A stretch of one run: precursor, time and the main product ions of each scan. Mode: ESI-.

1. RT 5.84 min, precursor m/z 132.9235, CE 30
100.9337=26
115.9207=100
132.9235=36

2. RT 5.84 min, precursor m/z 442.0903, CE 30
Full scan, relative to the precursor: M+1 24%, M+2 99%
160.8422=100
407.1218=5
442.0901=73

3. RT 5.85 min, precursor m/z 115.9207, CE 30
99.9258=4
115.9206=100

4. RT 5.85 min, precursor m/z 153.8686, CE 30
153.8686=100

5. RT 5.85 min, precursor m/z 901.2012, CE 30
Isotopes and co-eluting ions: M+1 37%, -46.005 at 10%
116.9285=100
535.0928=64
555.0995=88
575.1099=81
595.1154=96
615.1132=78
635.1251=60
655.1335=38
675.1375=61
695.1413=64

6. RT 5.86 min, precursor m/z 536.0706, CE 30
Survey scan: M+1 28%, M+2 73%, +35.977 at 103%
500.0944=100
501.0962=5

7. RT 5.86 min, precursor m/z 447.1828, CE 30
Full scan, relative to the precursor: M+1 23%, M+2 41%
164.8359=5
393.1952=100
394.1969=4

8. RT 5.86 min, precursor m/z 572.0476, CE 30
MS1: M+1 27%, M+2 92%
500.0943=100
501.0957=5

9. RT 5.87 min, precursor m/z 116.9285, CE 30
73.0295=1
99.9258=2
116.9286=100

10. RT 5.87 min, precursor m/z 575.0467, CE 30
241.2174=22
255.2331=8
333.2112=5
500.0941=32
501.0956=4
502.0922=100
503.0913=8
504.0913=21
540.1628=7

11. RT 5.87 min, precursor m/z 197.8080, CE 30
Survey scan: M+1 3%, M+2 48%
160.8422=25
162.8392=71
197.8080=100

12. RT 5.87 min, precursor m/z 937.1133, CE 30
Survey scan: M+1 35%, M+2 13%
100.9336=100
144.9234=28
171.0071=4

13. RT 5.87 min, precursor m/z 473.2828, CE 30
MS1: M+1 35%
52.5877=5
162.8390=1
473.2825=100

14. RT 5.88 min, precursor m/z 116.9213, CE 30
73.0295=24
99.9258=100

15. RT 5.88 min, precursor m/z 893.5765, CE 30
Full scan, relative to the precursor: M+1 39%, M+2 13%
152.9959=32
171.0064=69
801.5293=23
802.5290=3
893.5758=100

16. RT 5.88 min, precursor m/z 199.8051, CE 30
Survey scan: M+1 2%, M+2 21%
162.8392=52
164.8362=49
199.8050=100

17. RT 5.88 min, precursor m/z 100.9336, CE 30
99.9258=1
100.9336=100

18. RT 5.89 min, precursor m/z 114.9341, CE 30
97.9315=2
99.9260=3
114.9341=100

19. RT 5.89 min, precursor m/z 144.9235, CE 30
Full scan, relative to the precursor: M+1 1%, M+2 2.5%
100.9336=100

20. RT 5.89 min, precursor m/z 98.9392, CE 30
55.0189=1
71.0137=1
98.9392=100

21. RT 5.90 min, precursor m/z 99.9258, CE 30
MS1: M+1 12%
61.0460=1
83.9313=2
99.9258=100

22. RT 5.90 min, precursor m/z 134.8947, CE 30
117.9183=1
134.8947=100

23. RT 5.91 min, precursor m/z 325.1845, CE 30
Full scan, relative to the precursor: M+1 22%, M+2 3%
116.9289=1
325.1840=100

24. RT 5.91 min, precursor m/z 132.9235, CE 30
100.9337=24
115.9208=100
132.9235=33

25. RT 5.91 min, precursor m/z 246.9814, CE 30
130.9927=61
156.8685=12
162.8390=12
198.7830=3
246.9812=100

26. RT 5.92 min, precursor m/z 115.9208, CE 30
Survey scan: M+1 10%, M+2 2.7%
99.9258=4
115.9208=100

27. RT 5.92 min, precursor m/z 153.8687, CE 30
112.0404=1
153.8686=100

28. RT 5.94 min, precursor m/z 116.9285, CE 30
73.0296=1
99.9258=2
116.9286=100

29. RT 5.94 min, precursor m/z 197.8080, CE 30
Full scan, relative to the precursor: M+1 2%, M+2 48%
160.8422=29
162.8391=74
197.8080=100

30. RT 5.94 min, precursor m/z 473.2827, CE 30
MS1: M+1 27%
109.9754=1
116.9283=1
226.9637=1
473.2823=100

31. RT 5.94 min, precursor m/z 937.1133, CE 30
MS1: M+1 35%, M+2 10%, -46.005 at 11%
100.9336=100
116.9283=6
144.9235=30
171.0058=8

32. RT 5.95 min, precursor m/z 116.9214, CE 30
73.0295=33
99.9257=100

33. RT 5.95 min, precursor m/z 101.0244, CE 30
99.9258=1
100.9336=100

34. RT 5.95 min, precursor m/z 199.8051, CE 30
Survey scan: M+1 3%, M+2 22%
162.8392=53
164.8362=48
199.8050=100

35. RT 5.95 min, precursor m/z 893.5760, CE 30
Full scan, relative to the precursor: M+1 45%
152.9959=30
171.0064=73
801.5287=27
893.5755=100

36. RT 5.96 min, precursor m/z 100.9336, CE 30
99.9258=1
100.9336=100

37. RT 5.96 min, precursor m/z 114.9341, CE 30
71.0138=1
97.9313=2
99.9259=3
114.9341=100

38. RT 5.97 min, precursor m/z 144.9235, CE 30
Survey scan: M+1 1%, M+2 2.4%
100.9336=100

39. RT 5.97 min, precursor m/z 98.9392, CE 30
55.0190=1
71.0139=1
98.9391=100

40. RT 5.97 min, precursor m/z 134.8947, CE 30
117.9182=1
134.8947=100

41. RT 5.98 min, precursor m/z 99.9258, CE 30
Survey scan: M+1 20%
42.9386=1
53.9686=1
83.9313=2
99.9258=100

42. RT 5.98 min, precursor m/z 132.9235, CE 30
100.9336=27
115.9207=100
132.9234=34

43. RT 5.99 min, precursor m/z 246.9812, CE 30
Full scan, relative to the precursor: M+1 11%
93.0700=3
127.1306=3
130.9925=60
156.8690=9
162.8390=9
246.9809=100

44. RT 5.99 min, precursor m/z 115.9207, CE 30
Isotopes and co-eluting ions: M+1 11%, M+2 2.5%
99.9258=4
115.9207=100

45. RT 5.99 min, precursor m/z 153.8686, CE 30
106.9638=1
153.8687=100

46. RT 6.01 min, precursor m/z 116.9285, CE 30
73.0295=1
99.9257=2
116.9286=100

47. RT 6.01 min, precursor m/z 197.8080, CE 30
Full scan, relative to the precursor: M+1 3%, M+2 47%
160.8421=28
162.8392=74
197.8080=100

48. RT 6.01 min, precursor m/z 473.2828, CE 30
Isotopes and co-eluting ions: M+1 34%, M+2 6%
52.5877=5
473.2826=100

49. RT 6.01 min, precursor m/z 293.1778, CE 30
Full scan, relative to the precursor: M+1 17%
71.0137=2
96.9601=9
134.8945=2
220.1466=14
221.1547=40
236.1054=42
237.1092=2
293.1790=100

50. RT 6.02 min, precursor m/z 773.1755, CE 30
152.9954=8
255.2328=6
279.2332=33
280.2370=5
281.2487=100
282.2516=7
283.2644=20
374.2908=12

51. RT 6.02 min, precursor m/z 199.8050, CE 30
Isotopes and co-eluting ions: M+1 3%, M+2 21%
162.8392=56
164.8362=50
199.8050=100

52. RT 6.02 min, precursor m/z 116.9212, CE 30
73.0295=31
99.9257=100

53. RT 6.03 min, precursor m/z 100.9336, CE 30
99.9257=1
100.9336=100

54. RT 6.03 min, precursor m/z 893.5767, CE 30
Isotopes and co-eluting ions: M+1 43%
152.9959=30
171.0064=76
801.5281=27
893.5759=100

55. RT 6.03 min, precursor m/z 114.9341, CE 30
97.9315=2
99.9257=5
114.9340=100

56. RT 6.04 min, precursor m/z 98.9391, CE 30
55.0189=1
98.9391=100

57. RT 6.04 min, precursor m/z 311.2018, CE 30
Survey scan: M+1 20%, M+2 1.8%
149.0972=29
311.2016=100

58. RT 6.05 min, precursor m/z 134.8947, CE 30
117.9183=1
134.8946=100

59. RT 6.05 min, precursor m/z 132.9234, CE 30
100.9336=24
115.9207=100
132.9234=36

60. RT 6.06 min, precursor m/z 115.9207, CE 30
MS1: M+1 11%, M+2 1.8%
99.9258=4
115.9207=100

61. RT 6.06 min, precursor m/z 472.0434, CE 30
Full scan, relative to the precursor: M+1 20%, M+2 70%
160.8421=100
400.0912=7
436.0668=48

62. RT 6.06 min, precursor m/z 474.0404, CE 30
160.8422=6
162.8391=100
436.0671=21
438.0633=39

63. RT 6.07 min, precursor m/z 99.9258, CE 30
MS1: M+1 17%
83.9313=3
99.9258=100

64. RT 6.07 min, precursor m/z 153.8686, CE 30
55.9413=1
68.0221=1
153.8686=100

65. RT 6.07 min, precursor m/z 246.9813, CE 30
63.0159=3
64.0809=3
130.9925=56
156.8682=5
162.8395=8
246.9811=100

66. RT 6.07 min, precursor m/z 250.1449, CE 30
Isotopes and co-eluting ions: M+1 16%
250.1449=100
250.2125=1

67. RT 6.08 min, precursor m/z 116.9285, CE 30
73.0295=1
99.9258=2
116.9286=100

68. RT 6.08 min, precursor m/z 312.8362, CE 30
100.9336=100
144.9235=33
149.0972=84
150.1006=77
200.8589=16

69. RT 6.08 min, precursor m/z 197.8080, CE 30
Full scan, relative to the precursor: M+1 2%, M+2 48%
160.8422=27
162.8392=76
197.8081=100

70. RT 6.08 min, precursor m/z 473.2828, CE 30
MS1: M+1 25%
87.0956=1
160.8424=3
162.8391=5
436.0684=1
437.0697=1
438.0627=2
473.2827=100

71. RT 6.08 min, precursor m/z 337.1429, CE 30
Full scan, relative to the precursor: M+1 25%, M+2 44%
116.9286=43
137.9546=30
168.9594=30
181.8628=36
199.8502=27
210.8207=47
226.9430=100
234.8063=30

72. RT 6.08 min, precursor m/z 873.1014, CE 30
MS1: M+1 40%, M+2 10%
96.9699=4
100.9337=100
101.0243=6
116.9283=19
119.0353=5
144.9234=30
152.9963=6
438.3948=9
630.4832=5

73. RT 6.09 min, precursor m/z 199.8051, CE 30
162.8393=53
164.8362=51
199.8051=100

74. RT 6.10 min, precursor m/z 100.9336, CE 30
99.9258=1
100.9336=100

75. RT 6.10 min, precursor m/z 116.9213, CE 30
73.0295=33
99.9258=100

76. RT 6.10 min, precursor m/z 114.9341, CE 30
71.0140=1
97.9312=2
99.9257=4
114.9341=100

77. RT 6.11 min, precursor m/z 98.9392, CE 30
55.0189=1
71.0138=1
98.9391=100

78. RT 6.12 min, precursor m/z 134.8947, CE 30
117.9180=1
134.8946=100

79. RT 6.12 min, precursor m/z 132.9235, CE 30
100.9336=24
115.9207=100
132.9234=36

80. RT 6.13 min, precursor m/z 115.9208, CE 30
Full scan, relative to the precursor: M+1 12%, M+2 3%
99.9257=4
115.9207=100

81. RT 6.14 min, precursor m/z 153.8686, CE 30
153.8686=100
153.9017=1

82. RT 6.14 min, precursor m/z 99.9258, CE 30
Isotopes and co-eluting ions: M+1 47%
73.0298=1
83.9315=2
99.9258=100

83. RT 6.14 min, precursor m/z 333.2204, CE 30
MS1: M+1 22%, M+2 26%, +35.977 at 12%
102.0468=31
116.9288=65
144.8542=33
175.0157=43
196.8697=72
202.2504=34
242.2778=34
275.1506=100
278.0630=34

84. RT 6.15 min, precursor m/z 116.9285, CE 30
73.0294=1
99.9258=2
116.9286=100

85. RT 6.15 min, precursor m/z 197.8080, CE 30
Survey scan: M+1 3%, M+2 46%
160.8422=27
162.8391=72
197.8080=100

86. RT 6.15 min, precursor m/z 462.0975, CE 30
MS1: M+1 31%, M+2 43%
125.8737=11
127.8704=24
162.8393=62
185.8772=6
240.9306=7
310.9919=11
312.9883=32
330.3546=4
424.1238=48
426.1212=100

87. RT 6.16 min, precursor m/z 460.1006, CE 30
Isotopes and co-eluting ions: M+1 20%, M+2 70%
125.8734=18
160.8422=40
162.8400=4
183.8793=4
238.9344=5
310.9914=23
375.1849=5
401.2020=6
402.2026=8
424.1242=100

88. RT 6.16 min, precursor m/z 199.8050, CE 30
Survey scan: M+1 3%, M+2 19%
162.8392=54
164.8362=50
199.8050=100

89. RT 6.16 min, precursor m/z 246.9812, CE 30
130.9924=54
156.8682=5
162.8399=7
246.9812=100

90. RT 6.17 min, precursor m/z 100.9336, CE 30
99.9259=1
100.9336=100

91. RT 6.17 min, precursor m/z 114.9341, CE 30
71.0138=1
97.9314=3
99.9258=5
114.9341=100

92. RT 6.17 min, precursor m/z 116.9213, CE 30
73.0295=29
99.9258=100

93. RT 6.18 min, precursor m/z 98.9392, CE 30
55.0189=1
98.9391=100

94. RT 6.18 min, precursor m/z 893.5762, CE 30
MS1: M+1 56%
152.9959=30
171.0065=72
801.5280=23
893.5764=100

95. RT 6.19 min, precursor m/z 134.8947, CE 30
117.9184=1
134.8946=100

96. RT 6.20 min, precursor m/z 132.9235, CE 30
100.9336=24
115.9207=100
132.9234=35

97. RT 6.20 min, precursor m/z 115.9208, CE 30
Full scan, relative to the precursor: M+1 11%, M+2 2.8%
99.9258=4
115.9207=100

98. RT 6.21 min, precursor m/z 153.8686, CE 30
82.0298=1
153.8686=100

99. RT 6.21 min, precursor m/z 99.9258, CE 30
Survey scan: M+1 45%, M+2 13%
78.9921=1
83.9309=3
99.9258=100

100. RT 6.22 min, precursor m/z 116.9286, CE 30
73.0295=1
99.9258=2
116.9286=100

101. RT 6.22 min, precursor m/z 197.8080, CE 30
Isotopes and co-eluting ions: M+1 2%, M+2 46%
160.8421=30
162.8391=80
197.8080=100

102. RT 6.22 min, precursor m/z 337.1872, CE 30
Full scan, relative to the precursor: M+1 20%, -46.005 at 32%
52.0532=8
74.0247=100
75.0283=10
116.9290=18
197.8566=10
202.1548=8
226.9415=9
246.9927=8
291.1834=42
293.2496=23

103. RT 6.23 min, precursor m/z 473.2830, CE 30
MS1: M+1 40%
162.8404=1
180.0056=1
385.8701=1
473.2826=100

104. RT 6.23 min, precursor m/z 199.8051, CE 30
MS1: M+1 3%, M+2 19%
162.8392=52
164.8362=48
199.8050=100

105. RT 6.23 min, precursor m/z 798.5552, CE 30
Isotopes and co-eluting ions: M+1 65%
114.9339=4
116.9285=100

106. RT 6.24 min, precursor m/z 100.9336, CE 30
99.9259=1
100.9336=100

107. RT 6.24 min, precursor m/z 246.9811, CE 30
126.0161=2
130.9925=57
156.8683=4
162.8394=6
246.9810=100

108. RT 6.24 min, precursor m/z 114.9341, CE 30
71.0139=1
97.9313=2
99.9256=3
114.9341=100

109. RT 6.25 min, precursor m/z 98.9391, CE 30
55.0190=1
71.0139=1
98.9391=100

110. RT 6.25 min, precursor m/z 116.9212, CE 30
73.0295=29
99.9258=100

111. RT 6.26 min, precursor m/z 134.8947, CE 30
117.9182=1
134.8946=100

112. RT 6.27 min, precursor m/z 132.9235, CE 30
100.9336=25
115.9207=100
132.9234=35

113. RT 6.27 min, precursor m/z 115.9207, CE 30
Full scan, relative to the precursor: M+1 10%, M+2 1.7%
99.9258=4
115.9207=100

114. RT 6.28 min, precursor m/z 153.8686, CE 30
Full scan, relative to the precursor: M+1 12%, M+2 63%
153.8687=100

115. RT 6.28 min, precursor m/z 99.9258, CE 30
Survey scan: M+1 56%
80.0546=1
83.9311=3
99.9259=100

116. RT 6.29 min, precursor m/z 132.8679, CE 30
100.9337=24
115.9208=100
132.8680=20

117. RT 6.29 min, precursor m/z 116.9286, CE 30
73.0297=1
99.9259=2
116.9287=100

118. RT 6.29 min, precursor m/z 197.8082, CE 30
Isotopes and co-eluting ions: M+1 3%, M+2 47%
160.8423=28
162.8392=75
197.8082=100

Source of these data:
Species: Lacticaseibacillus casei
Instrument: Thermo Orbitrap Exploris 120
Preparation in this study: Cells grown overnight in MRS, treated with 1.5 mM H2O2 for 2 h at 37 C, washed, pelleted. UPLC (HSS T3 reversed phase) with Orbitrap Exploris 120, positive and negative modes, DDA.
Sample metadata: dose: 1.5 mM; time: 2 hours; genotype: evolved strain; material: bacterial cells; treatment: hydrogen peroxide oxidative stress; method: negative ion mode, reversed phase; medium: MRS
Study: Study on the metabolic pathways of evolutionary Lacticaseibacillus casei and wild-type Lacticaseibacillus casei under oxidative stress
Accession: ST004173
